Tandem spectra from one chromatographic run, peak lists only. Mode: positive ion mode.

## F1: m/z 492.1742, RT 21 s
102.0562 (4), 104.0530 (25), 133.0315 (36), 150.0580 (100), 151.0611 (9), 152.0562 (5)

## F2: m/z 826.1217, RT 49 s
188.0706 (26), 205.0969 (14), 622.0289 (100), 623.0325 (14)

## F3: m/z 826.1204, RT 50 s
188.0703 (24), 205.0972 (15), 622.0285 (100), 623.0334 (13)

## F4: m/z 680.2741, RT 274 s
177.0545 (9), 248.1275 (5), 460.1758 (100), 460.6773 (61), 461.1796 (22), 461.6806 (5), 462.1741 (3), 463.1846 (3), 515.1729 (5)

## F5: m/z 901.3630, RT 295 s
177.0531 (3), 178.0617 (1), 207.0669 (1), 291.1372 (1), 439.1911 (1), 704.3409 (1), 898.3682 (1), 898.8605 (1), 899.3521 (3), 901.3651 (100)

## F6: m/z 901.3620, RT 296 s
177.0576 (7), 207.0685 (9), 325.1047 (4), 413.2132 (3), 704.3546 (4), 901.3640 (100)

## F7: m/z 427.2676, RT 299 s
118.0855 (8), 177.0542 (4), 365.1940 (5), 425.2165 (13), 427.2657 (100)

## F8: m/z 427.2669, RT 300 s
118.0853 (16), 365.1923 (6), 425.2155 (16), 425.2502 (11), 427.2673 (100)

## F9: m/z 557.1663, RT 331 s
117.0324 (4), 145.0275 (26), 169.0495 (21), 177.0545 (100), 178.0585 (12)

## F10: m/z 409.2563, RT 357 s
367.1817 (14), 409.2545 (100)

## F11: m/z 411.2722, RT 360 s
281.1404 (5), 351.1854 (7), 409.2564 (54), 411.2729 (100)

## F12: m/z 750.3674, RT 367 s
140.0715 (9), 152.0744 (7), 170.0811 (5), 188.0928 (16), 220.0389 (8), 285.2440 (100), 286.2468 (17), 294.0702 (10), 486.2617 (14), 487.2644 (8), 504.2755 (84), 505.2755 (25), 534.2841 (11), 535.2922 (6), 552.2936 (8), 553.2994 (6), 714.3394 (6), 750.3641 (6)

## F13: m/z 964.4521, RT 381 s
152.0708 (13), 188.0910 (5), 220.0367 (5), 337.2736 (48), 338.2769 (12), 478.2930 (9), 538.2930 (13), 556.3033 (100), 557.3074 (31), 558.3089 (6), 586.3129 (22), 587.3173 (8), 604.3235 (19), 605.3267 (6), 640.3466 (6), 766.3793 (6), 946.4448 (5), 964.4491 (13)

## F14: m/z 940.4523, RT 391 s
152.0708 (12), 188.0919 (5), 220.0357 (5), 313.2740 (51), 314.2773 (10), 454.2940 (8), 514.2944 (12), 515.2971 (4), 532.3038 (100), 533.3083 (29), 534.3126 (5), 562.3141 (21), 563.3174 (6), 580.3234 (15), 598.3351 (5), 616.3474 (5), 742.3766 (4), 940.4507 (13)

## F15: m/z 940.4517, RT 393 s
122.0580 (5), 152.0713 (6), 220.0354 (7), 313.2731 (45), 314.2770 (8), 337.2755 (17), 454.2952 (8), 514.2882 (11), 532.3040 (100), 533.3076 (30), 562.3139 (22), 563.3149 (7), 580.3251 (16), 581.3312 (5), 598.3328 (6), 619.2870 (6), 760.3905 (5), 940.4469 (8)

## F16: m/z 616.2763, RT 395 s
176.9905 (7), 203.0529 (7), 263.2378 (6), 265.0086 (20), 283.0182 (43), 337.2732 (100), 338.2793 (21), 357.0546 (7), 377.2664 (5), 393.9709 (6), 439.2213 (29), 440.2258 (5), 455.9891 (6), 457.2340 (16), 473.1971 (6), 477.9884 (5), 540.0094 (15), 558.0139 (7)

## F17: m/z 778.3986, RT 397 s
122.0595 (5), 140.0703 (6), 152.0704 (26), 188.0914 (9), 220.0369 (8), 294.0731 (7), 313.2737 (100), 314.2775 (19), 350.1439 (7), 454.2921 (6), 514.2927 (18), 515.2951 (5), 532.3032 (94), 533.3073 (29), 562.3142 (15), 580.3239 (15), 742.3768 (9), 778.4003 (6)

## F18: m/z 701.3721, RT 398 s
277.0910 (2), 313.2753 (3), 333.2027 (6), 335.2193 (4), 337.1774 (4), 389.2284 (2), 393.2610 (18), 394.2715 (3), 539.3229 (10), 611.2433 (2), 644.0102 (3), 699.3478 (3), 701.3724 (100)

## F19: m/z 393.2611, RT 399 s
337.1783 (11), 393.2617 (100)

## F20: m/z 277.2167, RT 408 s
86.0972 (13), 104.1072 (49), 112.9920 (18), 124.9999 (26), 131.0031 (21), 136.9315 (36), 139.0298 (12), 149.0129 (15), 154.9425 (34), 162.9477 (13), 172.9529 (27), 180.9583 (31), 184.0735 (100), 190.9627 (24), 198.9686 (28), 210.9667 (14), 216.9798 (37), 228.9785 (21)

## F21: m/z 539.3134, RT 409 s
86.0970 (4), 104.1071 (32), 146.9816 (17), 184.0731 (4), 337.2055 (4), 337.2740 (14), 473.1973 (5), 483.2489 (100), 484.2523 (17), 502.3294 (6), 539.3134 (4)

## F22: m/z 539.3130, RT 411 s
86.0973 (5), 104.1073 (28), 146.9820 (21), 184.0741 (5), 240.1000 (3), 337.2057 (4), 337.2754 (16), 473.1979 (4), 483.2484 (100), 484.2540 (17), 502.3298 (4), 537.3015 (19), 539.3110 (5)

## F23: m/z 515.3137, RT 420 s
86.0971 (4), 104.1072 (31), 146.9814 (14), 184.0737 (3), 313.2740 (21), 314.2768 (3), 459.2487 (100), 460.2515 (15), 478.3294 (6)

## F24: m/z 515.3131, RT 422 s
86.0966 (4), 104.1071 (31), 146.9818 (19), 184.0731 (5), 313.2740 (20), 314.2759 (4), 459.2481 (100), 460.2517 (15), 478.3302 (5)

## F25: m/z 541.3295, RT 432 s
86.0966 (4), 104.1070 (30), 146.9811 (18), 184.0734 (7), 337.2051 (3), 339.2893 (18), 475.2159 (3), 485.2640 (100), 486.2678 (16), 504.3433 (5), 539.3191 (60), 541.3295 (7)

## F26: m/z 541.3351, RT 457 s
104.1060 (4), 106.0634 (2), 134.0618 (2), 136.0712 (1), 146.9844 (2), 184.0728 (2), 306.0761 (1), 313.2715 (6), 339.2192 (1), 341.3063 (3), 343.6598 (1), 487.2775 (12), 506.3603 (2), 513.8043 (1), 541.3353 (100)

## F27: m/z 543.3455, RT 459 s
86.0964 (4), 104.1070 (29), 146.9819 (18), 341.3057 (19), 342.3077 (4), 487.2805 (100), 488.2824 (17), 506.3605 (6), 541.3326 (6), 543.3436 (5)

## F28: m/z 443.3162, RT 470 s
95.0840 (4), 111.0428 (12), 123.0438 (100), 124.0476 (5), 136.0767 (25), 137.0622 (4), 165.0537 (18), 182.0777 (6), 340.3218 (4), 443.3155 (65)

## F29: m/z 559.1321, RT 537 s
223.0616 (12), 224.0652 (6), 225.0430 (10), 225.0619 (12), 227.0423 (8), 285.0018 (5), 287.0080 (7), 299.0618 (6), 300.0660 (7), 301.0592 (11), 302.0597 (5), 339.2877 (3), 355.0711 (6), 356.0754 (6), 357.0686 (11), 358.0723 (5), 559.1335 (100)

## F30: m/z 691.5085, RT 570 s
209.0777 (2), 211.0915 (3), 227.1310 (2), 282.2785 (3), 353.2320 (6), 409.2575 (5), 410.2564 (2), 437.2174 (2), 505.3496 (5), 506.3552 (3), 508.4718 (12), 509.4742 (7), 526.4861 (4), 549.4886 (3), 688.4860 (1), 689.4179 (1), 689.4943 (20), 691.5122 (100)

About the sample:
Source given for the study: food metagenome
Mass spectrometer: maXis
Food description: Dairy Cattle Feed (Modesto Milling Co)
Method: C18 RP-UHPLC, positive mode LC-MS/MS, Bruker maXis Impact
Extract: ethanol
Material: Grain_mixtures_zoo_foods_other_plant
Title: GFOP - Food - Plate22 grain complex
Accession: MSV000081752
